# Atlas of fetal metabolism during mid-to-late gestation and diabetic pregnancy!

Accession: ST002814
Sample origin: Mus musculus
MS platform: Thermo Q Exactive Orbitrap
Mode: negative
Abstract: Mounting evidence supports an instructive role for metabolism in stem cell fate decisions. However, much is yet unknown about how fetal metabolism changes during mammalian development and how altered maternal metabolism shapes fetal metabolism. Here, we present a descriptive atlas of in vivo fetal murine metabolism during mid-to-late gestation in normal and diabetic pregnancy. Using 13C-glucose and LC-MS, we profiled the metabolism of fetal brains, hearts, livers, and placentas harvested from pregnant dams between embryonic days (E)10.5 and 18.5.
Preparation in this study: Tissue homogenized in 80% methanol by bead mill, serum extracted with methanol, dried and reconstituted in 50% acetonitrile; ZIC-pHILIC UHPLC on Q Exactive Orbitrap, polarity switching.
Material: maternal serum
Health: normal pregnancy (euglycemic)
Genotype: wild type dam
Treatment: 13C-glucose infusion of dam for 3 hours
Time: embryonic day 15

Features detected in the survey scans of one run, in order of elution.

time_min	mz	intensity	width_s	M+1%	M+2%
20.92	208.9523	1.0e4	265	-	-
20.98	254.9297	2.2e4	262	-	-
20.98	232.9359	1.6e4	250	-	-
21.04	184.9884	2.5e4	82	-	-
21.09	314.8847	1.0e5	299	-	-
21.09	182.8982	7.6e4	75	-	-
21.09	182.9375	7.5e4	46	-	-
21.09	184.8944	2.3e4	71	-	-
21.09	276.9003	2.1e4	275	-	-
21.09	315.8841	1.9e4	288	-	-
21.09	169.0856	1.2e4	123	-	-
21.15	272.9285	1.2e4	229	-	-
21.15	492.8324	1.1e4	226	-	-
21.22	138.9813	1.6e4	305	-	-
21.22	256.9149	1.3e4	279	-	-
21.27	372.8748	2.6e4	261	-	-
21.27	350.8931	1.5e4	211	-	-
21.27	354.9023	1.3e4	256	-	-
21.27	372.9131	1.2e4	288	-	-
21.27	258.9467	1.1e4	280	-	-
21.33	134.9839	6.6e4	290	-	-
21.33	292.9152	2.4e4	234	-	-
21.33	328.8866	1.8e4	251	-	-
21.33	370.8410	1.0e4	108	-	-
21.39	198.9481	2.2e4	254	-	-
21.39	316.8807	1.4e4	251	-	-
21.39	290.9265	1.2e4	208	-	-
21.45	183.0266	5.8e4	35	-	-
21.45	74.0232	2.4e4	335	-	-
21.51	182.8962	6.2e4	17	-	-
21.51	178.9741	2.8e4	287	-	-
21.56	194.9630	2.0e4	273	-	-
21.62	250.9466	3.1e5	271	-	-
21.62	254.9180	1.7e5	286	-	-
21.62	234.9314	2.2e4	281	-	-
21.68	329.9231	3.7e4	267	-	-
21.68	185.0281	2.1e4	76	-	-
21.68	388.8521	1.9e4	301	-	-
21.68	272.9154	1.8e4	183	-	-
21.68	173.9686	1.7e4	247	-	-
21.68	370.8914	1.4e4	226	-	-
21.68	96.9957	1.1e4	280	-	-
21.73	194.9510	1.3e5	287	-	-
21.73	154.9582	7.2e4	283	-	-
21.73	168.9596	5.2e4	251	-	-
21.73	154.9706	4.5e4	258	-	-
21.73	332.8949	4.4e4	281	-	-
21.80	182.9346	7.9e4	49	-	-
21.80	182.9869	6.9e4	21	-	-
21.80	184.9313	2.5e4	35	-	-
21.80	348.8597	1.9e4	211	-	-
21.80	136.9479	1.5e4	254	-	-
21.80	410.8339	1.3e4	297	-	-
21.85	172.9688	3.1e5	283	-	-
21.85	90.9698	2.5e5	253	-	-
21.85	212.9490	2.6e4	240	-	-
21.85	245.9764	1.2e4	246	-	-
21.91	183.0264	5.4e4	28	-	-
21.91	152.9819	3.7e4	229	-	-
21.91	184.9886	2.4e4	38	-	-
21.97	182.8962	8.5e4	32	-	-
21.97	232.9483	2.8e4	240	-	-
21.97	192.9181	1.3e4	272	-	-
21.97	75.9930	1.2e4	293	-	-
22.03	276.9248	2.2e4	244	-	-
22.08	182.9960	2.1e4	49	-	-
22.14	90.9697	2.6e5	24	-	-
22.14	330.9203	2.3e4	270	-	-
22.20	252.9427	3.0e4	269	-	-
22.20	182.9804	1.8e4	42	-	-
22.20	76.9898	1.5e4	293	-	-
22.20	174.9397	1.4e4	204	-	-
22.26	328.9236	2.2e5	281	-	-
22.26	74.9922	8.2e4	115	-	-
22.26	176.9344	3.4e4	192	-	-
22.26	251.9461	3.2e4	254	-	-
22.26	312.9084	2.0e4	226	-	-
22.26	192.9744	1.9e4	272	-	-
22.26	288.0692	1.5e4	211	-	-
22.26	228.9265	1.5e4	126	-	-
22.26	174.9729	1.1e4	261	-	-
22.26	287.8785	1.1e4	31	-	-
22.32	182.8978	6.1e4	31	-	-
22.38	136.0500	1.7e4	69	-	-
22.38	96.9585	1.4e4	315	-	-
22.43	134.9595	6.0e4	289	-	-
22.43	179.0546	5.0e4	277	-	-
22.43	152.9696	1.3e4	239	-	-
22.49	158.9744	2.5e4	282	-	-
22.55	90.9698	2.6e5	14	-	-
22.55	133.0167	1.7e4	301	-	-
22.55	216.9143	1.6e4	129	-	-
22.55	268.9193	1.4e4	247	-	-
22.61	182.9867	6.1e4	27	-	-
22.61	243.9794	3.6e4	278	-	-
22.61	284.0475	1.1e4	236	-	-
22.66	156.9415	2.4e5	279	-	-
22.66	148.9602	4.2e4	204	-	-
22.66	256.8896	3.0e4	214	-	-
22.66	214.9324	2.7e4	196	-	-
22.66	132.9827	2.7e4	211	-	-
22.66	188.9530	2.5e4	247	-	-
22.66	190.9174	2.4e4	179	-	-
22.66	172.9751	1.8e4	236	-	-
22.66	322.8607	1.3e4	69	-	-
22.66	168.9472	1.3e4	221	-	-
22.66	240.0212	1.1e4	221	-	-
22.72	140.9640	1.5e5	286	13	14
22.72	222.9138	1.2e5	282	-	-
22.72	180.9567	9.4e4	289	15	-
22.72	246.9287	6.1e4	293	-	-
22.72	114.9500	5.7e4	261	-	-
22.72	109.0391	3.9e4	52	-	-
22.72	268.0701	2.7e4	214	-	-
22.72	262.9064	2.7e4	268	-	-
22.72	83.0235	2.3e4	48	-	-
22.72	112.9343	1.9e4	185	-	-
22.72	150.9364	1.8e4	236	-	-
22.72	125.0340	1.6e4	145	-	-
22.72	305.9932	1.6e4	211	-	-
22.72	238.9474	1.6e4	247	-	-
22.72	122.0343	1.4e4	48	-	-
22.78	106.0394	4.9e4	41	-	-
22.78	121.0391	1.7e4	188	-	-
22.78	290.0156	1.5e4	207	-	-
22.78	371.9640	1.0e4	150	-	-
22.83	312.0098	4.2e4	44	-	-
22.83	272.0177	2.6e4	65	-	-
22.83	166.0603	1.3e4	204	-	-
22.89	311.1674	2.6e5	20	19	-
22.89	325.1828	2.4e5	16	20	-
22.89	256.2352	2.2e5	20	8	-
22.89	235.1201	1.4e5	16	14	-
22.89	297.1516	1.1e5	20	15	-
22.89	292.1907	8.3e4	16	-	-
22.89	339.1983	5.1e4	20	-	-
22.89	221.1533	4.5e4	16	-	-
22.89	276.1957	4.1e4	20	-	-
22.89	253.1433	2.7e4	16	-	-
22.89	274.1804	2.6e4	13	-	-
22.89	235.1325	2.4e4	16	-	-
22.89	294.2426	2.3e4	13	-	-
22.89	207.0106	1.9e4	23	-	-
22.89	305.2144	1.9e4	16	-	-
22.89	234.1488	1.8e4	13	-	-
22.89	207.1376	1.7e4	20	-	-
22.89	377.9812	1.5e4	30	-	-
22.89	316.0433	1.4e4	51	-	-
22.89	271.2269	1.1e4	13	-	-
22.94	116.9269	1.4e5	16	-	-
22.94	194.9044	9.6e4	20	-	-
22.94	189.1301	7.4e4	16	-	-
22.94	392.8617	5.7e4	27	20	-
22.94	490.8719	5.0e4	13	-	-
22.94	414.8434	4.1e4	34	23	-
22.94	265.1469	4.0e4	20	-	-
22.94	492.8694	3.9e4	13	-	-
22.94	291.1990	2.4e4	16	-	-
22.94	277.1833	2.3e4	16	-	-
22.94	148.9509	2.2e4	16	-	-
22.94	117.9270	1.8e4	20	-	-
22.94	156.9534	1.7e4	37	-	-
22.94	299.2579	1.6e4	13	-	-
22.94	361.2585	1.6e4	20	-	-
22.94	498.8271	1.4e4	30	-	-
22.94	436.8250	1.4e4	54	-	-
22.94	195.9043	1.4e4	24	-	-
23.00	406.9005	1.7e5	27	22	12
23.00	235.1803	1.0e5	20	14	-
23.00	154.9457	8.9e4	37	-	-
23.00	232.9234	8.4e4	30	-	-
23.00	182.9377	7.7e4	34	-	-
23.00	173.9560	7.3e4	34	-	-
23.00	134.9714	4.9e4	51	-	-
23.00	174.9532	4.7e4	37	-	-
23.00	194.9386	3.8e4	55	-	-
23.00	184.9888	2.8e4	30	-	-
23.00	247.1804	2.8e4	17	-	-
23.00	278.1862	2.6e4	17	-	-
23.00	160.0751	2.5e4	16	-	-
23.00	488.8751	2.2e4	13	-	-
23.00	133.0641	2.1e4	20	-	-
23.00	248.1643	1.8e4	17	-	-
23.00	94.9758	1.8e4	34	-	-
23.00	226.1798	1.8e4	23	-	-
23.00	236.1646	1.6e4	13	-	-
23.00	388.8901	1.6e4	27	-	-
23.00	195.1014	1.5e4	27	-	-
23.00	485.1315	1.5e4	27	-	-
23.00	174.9455	1.4e4	51	-	-
23.00	499.1467	1.4e4	24	-	-
23.00	432.8965	1.3e4	56	-	-
23.00	494.8663	1.3e4	13	-	-
23.00	510.8736	1.1e4	73	-	-
23.00	308.0562	1.1e4	259	-	-
23.05	184.9338	3.0e4	30	-	-
23.05	105.9343	2.0e4	66	-	-
23.05	484.8772	1.9e4	59	-	-
23.05	167.0808	1.3e4	27	-	-
23.05	420.8529	1.3e4	118	-	-
